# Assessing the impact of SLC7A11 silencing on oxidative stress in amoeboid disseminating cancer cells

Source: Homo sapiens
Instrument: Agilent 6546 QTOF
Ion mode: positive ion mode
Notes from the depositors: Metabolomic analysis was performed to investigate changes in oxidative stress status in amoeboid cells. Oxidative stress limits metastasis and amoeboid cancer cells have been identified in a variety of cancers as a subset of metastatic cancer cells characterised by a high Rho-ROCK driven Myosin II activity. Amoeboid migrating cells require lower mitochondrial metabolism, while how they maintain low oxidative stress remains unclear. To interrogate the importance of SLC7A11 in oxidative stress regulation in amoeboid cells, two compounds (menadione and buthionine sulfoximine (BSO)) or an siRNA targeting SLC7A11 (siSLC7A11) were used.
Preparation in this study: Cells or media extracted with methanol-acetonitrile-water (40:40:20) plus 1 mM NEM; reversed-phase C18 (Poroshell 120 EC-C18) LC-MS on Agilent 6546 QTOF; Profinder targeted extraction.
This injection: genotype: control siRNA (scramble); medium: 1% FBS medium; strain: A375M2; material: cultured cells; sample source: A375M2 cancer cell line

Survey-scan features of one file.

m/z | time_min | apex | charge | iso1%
1086.854 | 0.15 | 2.1e4 | - | -
971.647 | 0.16 | 1.0e4 | 1 | 57
567.366 | 0.18 | 2.7e4 | - | -
1199.835 | 0.18 | 1.4e4 | 1 | 78
567.402 | 0.18 | 1.1e4 | 1 | 45
929.220 | 0.18 | 1.0e4 | - | -
406.327 | 0.18 | 9.7e3 | - | -
685.432 | 0.20 | 3.2e4 | 1 | 49
355.280 | 0.20 | 2.7e4 | 1 | 27
927.618 | 0.20 | 1.2e4 | - | -
930.220 | 0.20 | 1.1e4 | - | -
449.358 | 0.20 | 1.1e4 | - | -
581.418 | 0.20 | 8.9e3 | - | -
539.440 | 0.20 | 7.6e3 | - | -
399.216 | 0.20 | 7.6e3 | - | -
531.405 | 0.21 | 5.7e5 | 1 | 34
576.463 | 0.21 | 1.5e5 | 1 | 35
532.435 | 0.21 | 7.7e4 | 1 | 36
515.410 | 0.21 | 2.9e4 | 1 | 33
101.107 | 0.21 | 2.3e4 | - | -
288.920 | 0.21 | 1.7e4 | - | -
393.207 | 0.21 | 1.4e4 | - | -
261.130 | 0.21 | 1.3e4 | - | -
305.155 | 0.21 | 1.3e4 | - | -
349.181 | 0.21 | 1.1e4 | - | -
437.234 | 0.21 | 1.1e4 | - | -
589.457 | 0.21 | 8.6e3 | - | -
569.311 | 0.21 | 7.7e3 | - | -
525.285 | 0.21 | 7.7e3 | - | -
1061.801 | 0.21 | 7.5e3 | - | -
282.903 | 0.23 | 1.8e4 | - | -
134.099 | 0.23 | 1.5e4 | - | -
560.468 | 0.23 | 1.2e4 | - | -
104.106 | 0.23 | 8.6e3 | - | -
344.874 | 0.25 | 3.8e4 | - | -
474.830 | 0.25 | 2.0e4 | - | -
328.896 | 0.25 | 1.8e4 | - | -
458.853 | 0.25 | 1.4e4 | - | -
217.103 | 0.25 | 7.7e3 | - | -
198.939 | 0.26 | 8.1e4 | 1 | 17
140.916 | 0.26 | 5.0e4 | - | -
339.372 | 0.26 | 3.5e4 | 1 | 27
110.008 | 0.26 | 3.0e4 | - | -
143.996 | 0.26 | 2.9e4 | - | -
128.019 | 0.26 | 2.1e4 | - | -
162.973 | 0.26 | 2.1e4 | - | -
218.909 | 0.26 | 1.1e4 | - | -
170.927 | 0.26 | 9.2e3 | - | -
182.961 | 0.26 | 8.7e3 | - | -
232.889 | 0.26 | 8.2e3 | - | -
125.985 | 0.26 | 8.1e3 | - | -
355.366 | 0.26 | 7.9e3 | - | -
215.920 | 0.26 | 7.6e3 | - | -
186.006 | 0.28 | 2.0e4 | - | -
352.338 | 0.30 | 7.2e4 | 1 | 31
136.930 | 0.30 | 2.3e4 | - | -
140.001 | 0.30 | 2.0e4 | - | -
174.877 | 0.31 | 1.5e4 | - | -
311.311 | 0.31 | 1.1e4 | 1 | 34
168.912 | 0.31 | 8.3e3 | - | -
160.180 | 0.35 | 1.9e4 | - | -
143.154 | 0.35 | 1.2e4 | - | -
298.869 | 0.36 | 4.1e4 | - | -
126.127 | 0.36 | 3.4e4 | 1 | 11
117.930 | 0.40 | 2.6e4 | - | -
126.936 | 0.40 | 2.5e4 | - | -
120.935 | 0.40 | 2.0e4 | - | -
252.864 | 0.40 | 1.3e4 | - | -
282.892 | 0.40 | 1.3e4 | 1 | 18
304.886 | 0.40 | 7.5e3 | - | -
233.890 | 0.41 | 1.1e4 | - | -
102.925 | 0.43 | 5.0e4 | - | -
236.899 | 0.43 | 4.3e4 | - | -
118.946 | 0.43 | 1.2e4 | - | -
450.808 | 0.43 | 1.1e4 | - | -
224.886 | 0.43 | 8.2e3 | - | -
109.942 | 0.43 | 8.0e3 | - | -
116.941 | 0.45 | 3.9e4 | - | -
218.888 | 0.45 | 9.8e3 | - | -
118.927 | 0.45 | 9.0e3 | - | -
255.943 | 0.45 | 8.5e3 | - | -
214.917 | 0.48 | 2.3e5 | - | -
124.086 | 0.48 | 3.4e4 | 1 | 6
434.842 | 0.48 | 1.5e4 | - | -
626.769 | 0.50 | 9.4e3 | - | -
196.907 | 0.51 | 1.7e5 | - | -
428.827 | 0.51 | 3.9e4 | 1 | 6
604.789 | 0.51 | 1.8e4 | - | -
118.086 | 0.53 | 8.9e3 | - | -
802.732 | 0.53 | 7.7e3 | - | -
414.840 | 0.55 | 1.5e4 | - | -
610.805 | 0.55 | 1.3e4 | - | -
206.929 | 0.55 | 8.2e3 | - | -
780.756 | 0.56 | 1.1e4 | 1 | 19
466.326 | 0.58 | 9.8e3 | - | -
780.753 | 0.60 | 1.3e4 | 1 | 15
103.955 | 0.60 | 7.5e3 | - | -
590.802 | 0.61 | 1.6e4 | - | -
531.405 | 0.63 | 3.4e4 | 1 | 37
126.054 | 0.63 | 2.4e4 | 1 | 11
398.873 | 0.63 | 1.4e4 | - | -
574.835 | 0.65 | 1.3e4 | - | -
358.881 | 0.65 | 9.0e3 | - | -
1116.705 | 0.66 | 1.3e4 | - | -
1102.719 | 0.68 | 8.1e3 | - | -
376.892 | 0.70 | 5.6e4 | - | -
726.838 | 0.70 | 1.7e4 | - | -
904.781 | 0.70 | 1.4e4 | - | -
1118.692 | 0.70 | 1.0e4 | 1 | 20
704.859 | 0.70 | 7.5e3 | - | -
352.933 | 0.71 | 5.9e4 | 1 | 4
956.716 | 0.71 | 1.1e4 | - | -
942.728 | 0.71 | 9.3e3 | - | -
926.760 | 0.71 | 8.9e3 | - | -
728.818 | 0.73 | 1.8e4 | - | -
405.845 | 0.73 | 1.5e4 | - | -
1080.743 | 0.73 | 1.3e4 | 1 | 13
1078.763 | 0.73 | 1.2e4 | 1 | 23
728.837 | 0.73 | 7.4e3 | - | -
176.970 | 0.75 | 3.7e5 | 1 | 2
552.855 | 0.75 | 5.0e4 | 1 | 7
374.908 | 0.75 | 4.8e4 | - | -
581.808 | 0.75 | 1.5e4 | 1 | 16
902.801 | 0.75 | 1.3e4 | - | -
252.143 | 0.75 | 8.2e3 | - | -
198.952 | 0.76 | 1.3e5 | - | -
742.806 | 0.76 | 2.9e4 | 1 | 8
924.783 | 0.76 | 1.3e4 | - | -
566.843 | 0.78 | 9.9e4 | - | -
176.979 | 0.78 | 3.0e4 | - | -
918.769 | 0.78 | 1.7e4 | - | -
766.765 | 0.78 | 1.2e4 | - | -
528.896 | 0.78 | 1.1e4 | - | -
1132.678 | 0.78 | 7.7e3 | - | -
1094.732 | 0.80 | 1.2e4 | - | -
375.904 | 0.80 | 1.1e4 | - | -
114.091 | 0.80 | 8.0e3 | - | -
158.960 | 0.81 | 3.4e5 | 1 | 2
140.949 | 0.81 | 5.2e4 | - | -
750.797 | 0.83 | 1.1e4 | - | -
1292.673 | 0.83 | 9.4e3 | - | -
374.915 | 0.85 | 4.6e4 | - | -
550.873 | 0.85 | 3.2e4 | - | -
940.748 | 0.85 | 1.6e4 | - | -
1116.711 | 0.85 | 1.4e4 | - | -
1078.764 | 0.85 | 1.2e4 | - | -
764.786 | 0.90 | 2.1e4 | 1 | 13
1100.743 | 0.90 | 9.4e3 | - | -
372.870 | 0.91 | 2.7e4 | - | -
394.872 | 0.91 | 8.1e3 | - | -
198.961 | 0.93 | 1.4e4 | - | -
1276.708 | 0.93 | 7.4e3 | - | -
176.979 | 0.95 | 2.7e4 | - | -
748.820 | 0.95 | 1.3e4 | 1 | 17
374.904 | 0.96 | 5.6e4 | - | -
390.880 | 1.00 | 1.7e5 | 1 | 4
922.006 | 1.00 | 6.3e4 | 1 | 26
1138.692 | 1.00 | 7.7e3 | - | -
356.892 | 1.06 | 1.0e4 | - | -
396.895 | 1.08 | 2.1e4 | - | -
572.858 | 1.11 | 1.5e4 | - | -
102.943 | 1.11 | 1.1e4 | - | -
419.086 | 1.15 | 9.4e3 | - | -
962.730 | 1.15 | 8.8e3 | - | -
770.801 | 1.15 | 7.5e3 | - | -
121.050 | 1.23 | 5.0e4 | - | -
180.929 | 1.23 | 3.0e4 | - | -
588.824 | 1.28 | 2.8e4 | - | -
220.934 | 1.31 | 3.5e4 | - | -
786.767 | 1.31 | 1.0e4 | - | -
802.733 | 1.31 | 7.6e3 | - | -
202.924 | 1.33 | 1.6e4 | - | -
594.840 | 1.40 | 8.7e3 | - | -
808.748 | 1.40 | 7.7e3 | - | -
978.695 | 1.40 | 7.5e3 | - | -
201.101 | 1.51 | 9.2e3 | - | -
118.920 | 1.56 | 1.0e5 | - | -
418.878 | 1.56 | 9.8e3 | - | -
200.928 | 1.58 | 1.2e4 | - | -
198.962 | 1.58 | 7.7e3 | - | -
214.927 | 1.60 | 2.1e4 | - | -
610.806 | 1.60 | 1.5e4 | - | -
412.861 | 1.65 | 4.5e4 | - | -
218.939 | 1.73 | 2.8e4 | - | -
410.817 | 1.86 | 1.1e4 | - | -
197.923 | 1.91 | 7.6e3 | - | -
396.886 | 1.98 | 9.6e3 | - | -
109.943 | 2.00 | 1.3e4 | - | -
278.906 | 2.03 | 1.0e4 | - | -
626.771 | 2.03 | 1.0e4 | - | -
396.898 | 2.05 | 8.2e3 | - | -
632.787 | 2.05 | 8.2e3 | - | -
212.879 | 2.16 | 1.1e4 | - | -
176.979 | 2.16 | 9.3e3 | - | -
118.927 | 2.18 | 9.7e3 | - | -
406.853 | 2.20 | 9.4e3 | - | -
396.894 | 2.20 | 8.7e3 | - | -
394.850 | 2.20 | 8.1e3 | - | -
302.891 | 2.40 | 1.1e4 | - | -
376.903 | 2.40 | 8.1e3 | - | -
